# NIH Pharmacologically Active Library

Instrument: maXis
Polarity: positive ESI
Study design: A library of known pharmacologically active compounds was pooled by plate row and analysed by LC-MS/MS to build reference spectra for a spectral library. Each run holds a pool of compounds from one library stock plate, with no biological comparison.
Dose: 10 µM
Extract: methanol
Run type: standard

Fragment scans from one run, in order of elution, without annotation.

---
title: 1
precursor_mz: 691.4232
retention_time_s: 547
masses: [186.117, 209.833, 379.780, 383.143, 405.342, 419.443, 439.217, 479.787, 495.254, 495.312, 551.332, 552.356, 554.550, 574.357, 576.243, 581.294, 622.413, 625.398, 626.319, 632.991, 640.907, 648.432, 684.904, 687.440, 688.441, 689.005, 689.302, 689.444]
heights: [6, 6, 6, 6, 6, 8, 6, 6, 7, 7, 6, 7, 8, 7, 7, 7, 6, 7, 6, 6, 7, 6, 8, 79, 100, 6, 6, 33]

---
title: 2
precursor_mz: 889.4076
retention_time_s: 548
masses: [144.136, 148.852, 158.965, 166.046, 175.135, 187.916, 212.825, 224.204, 226.133, 226.953, 227.151, 228.029, 228.120, 228.177, 229.064, 229.094, 229.177, 230.153, 231.077, 314.214, 495.321, 501.471, 551.326, 607.376, 608.413, 685.426, 686.427, 790.971]
heights: [20, 25, 36, 34, 27, 24, 20, 20, 20, 86, 35, 22, 21, 100, 21, 18, 36, 52, 18, 20, 20, 23, 25, 22, 22, 28, 18, 21]

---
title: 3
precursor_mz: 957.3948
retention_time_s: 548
masses: [144.842, 158.964, 159.965, 226.951, 227.939, 252.870, 291.289, 292.134, 292.173, 293.122, 294.211, 295.185, 296.154, 297.127, 297.209, 298.189, 298.343, 299.203, 300.195, 300.243, 391.915, 439.224, 457.713, 665.295, 677.724, 685.433, 686.445, 768.388]
heights: [26, 65, 35, 100, 22, 20, 22, 19, 26, 25, 26, 20, 21, 20, 26, 27, 22, 23, 24, 22, 22, 20, 24, 22, 21, 90, 63, 22]

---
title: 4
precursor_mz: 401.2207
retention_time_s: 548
masses: [132.095, 147.116, 148.120, 164.120, 191.141, 194.004, 194.034, 208.170, 222.019, 224.016, 224.068, 230.056, 250.066, 262.044, 262.983, 263.052, 264.030, 264.044, 265.045, 271.109, 278.082, 291.075, 325.148, 342.021, 345.162, 347.158, 352.673, 353.176]
heights: [36, 57, 38, 27, 69, 26, 26, 26, 37, 26, 33, 46, 27, 49, 27, 62, 35, 39, 38, 73, 100, 32, 37, 32, 29, 26, 51, 46]

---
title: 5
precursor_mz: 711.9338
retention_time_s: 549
masses: [380.762, 383.137, 394.698, 420.090, 439.201, 440.209, 440.952, 449.507, 457.338, 479.215, 480.253, 495.266, 499.129, 551.326, 552.197, 552.321, 553.330, 607.382, 608.349, 608.398, 609.390, 647.416, 648.434, 668.333, 687.483, 688.462, 691.911, 704.344]
heights: [31, 71, 29, 31, 76, 63, 32, 30, 28, 38, 34, 100, 31, 78, 38, 45, 64, 41, 46, 72, 39, 45, 67, 28, 34, 56, 49, 35]

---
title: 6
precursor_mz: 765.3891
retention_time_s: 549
masses: [102.098, 103.068, 108.082, 172.129, 354.261, 371.115, 381.221, 386.258, 439.211, 495.259, 552.178, 572.198, 584.191, 605.216, 607.264, 610.270, 629.830, 647.256, 648.287, 664.312, 666.311, 685.446, 687.469, 709.338, 719.498, 720.476, 727.384, 740.150]
heights: [32, 29, 100, 28, 29, 30, 30, 29, 28, 36, 28, 32, 28, 28, 30, 28, 33, 30, 38, 54, 43, 39, 29, 28, 30, 28, 37, 36]

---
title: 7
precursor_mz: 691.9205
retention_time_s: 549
masses: [117.093, 129.995, 158.957, 173.139, 204.910, 226.954, 307.100, 317.287, 374.193, 378.834, 383.138, 386.418, 427.206, 439.202, 495.244, 536.786, 551.312, 551.359, 552.334, 607.391, 681.039, 684.883, 687.423, 687.458, 688.126, 688.435, 689.385, 689.443]
heights: [24, 21, 27, 27, 21, 24, 25, 22, 25, 26, 27, 25, 21, 22, 58, 25, 32, 21, 23, 58, 26, 22, 27, 34, 31, 100, 35, 43]

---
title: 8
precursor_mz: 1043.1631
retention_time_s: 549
masses: [147.114, 385.304, 535.312, 591.359, 607.402, 608.261, 610.241, 647.420, 648.307, 648.425, 662.430, 663.449, 665.302, 666.323, 686.436, 691.409, 691.916, 692.413, 692.912, 693.413, 693.906, 694.909, 704.328, 706.332, 712.416, 720.364, 721.390, 722.378]
heights: [8, 11, 8, 8, 11, 11, 9, 59, 9, 18, 20, 18, 10, 10, 9, 64, 47, 100, 54, 22, 21, 11, 8, 15, 10, 15, 13, 10]

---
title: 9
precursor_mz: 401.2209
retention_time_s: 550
masses: [147.083, 151.940, 175.114, 191.143, 192.021, 210.027, 224.012, 248.032, 263.048, 264.046, 264.108, 265.046, 271.106, 273.057, 278.082, 280.075, 291.078, 292.086, 325.144, 339.112, 342.018, 344.006, 345.163, 353.173, 353.674, 362.073, 364.043, 380.184]
heights: [59, 61, 62, 92, 81, 83, 95, 57, 63, 74, 90, 82, 93, 60, 83, 93, 86, 91, 71, 61, 64, 61, 76, 100, 100, 64, 62, 87]

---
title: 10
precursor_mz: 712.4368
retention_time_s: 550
masses: [147.112, 233.176, 307.096, 308.122, 309.122, 383.135, 403.213, 439.203, 440.208, 441.203, 495.270, 496.261, 497.273, 503.295, 535.290, 551.312, 552.327, 553.339, 563.349, 567.362, 607.388, 647.420, 648.413, 649.445, 664.451, 688.485, 690.403, 691.911]
heights: [76, 28, 32, 31, 25, 89, 28, 39, 56, 26, 48, 47, 33, 26, 37, 54, 60, 44, 26, 28, 30, 100, 51, 34, 40, 37, 26, 32]

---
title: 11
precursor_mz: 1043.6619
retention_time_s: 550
masses: [238.906, 297.247, 495.268, 532.254, 608.264, 647.421, 648.425, 649.414, 650.613, 661.251, 663.325, 663.430, 664.316, 666.323, 691.413, 691.914, 692.413, 692.910, 693.043, 693.411, 693.911, 694.406, 700.908, 704.336, 706.346, 721.351, 721.386, 722.383]
heights: [10, 8, 8, 8, 9, 39, 22, 12, 8, 8, 9, 14, 14, 10, 72, 90, 100, 66, 8, 39, 24, 9, 8, 9, 12, 9, 18, 9]

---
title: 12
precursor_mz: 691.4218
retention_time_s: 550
masses: [161.016, 200.120, 229.872, 250.146, 279.073, 360.926, 361.853, 364.846, 396.142, 434.892, 439.217, 440.209, 465.289, 487.301, 494.688, 495.270, 517.753, 607.392, 621.412, 668.307, 677.092, 681.351, 681.954, 686.707, 687.441, 688.440, 689.349, 689.444]
heights: [13, 12, 11, 14, 10, 11, 12, 11, 11, 17, 10, 12, 13, 13, 13, 14, 11, 18, 10, 11, 12, 11, 11, 10, 67, 100, 12, 60]
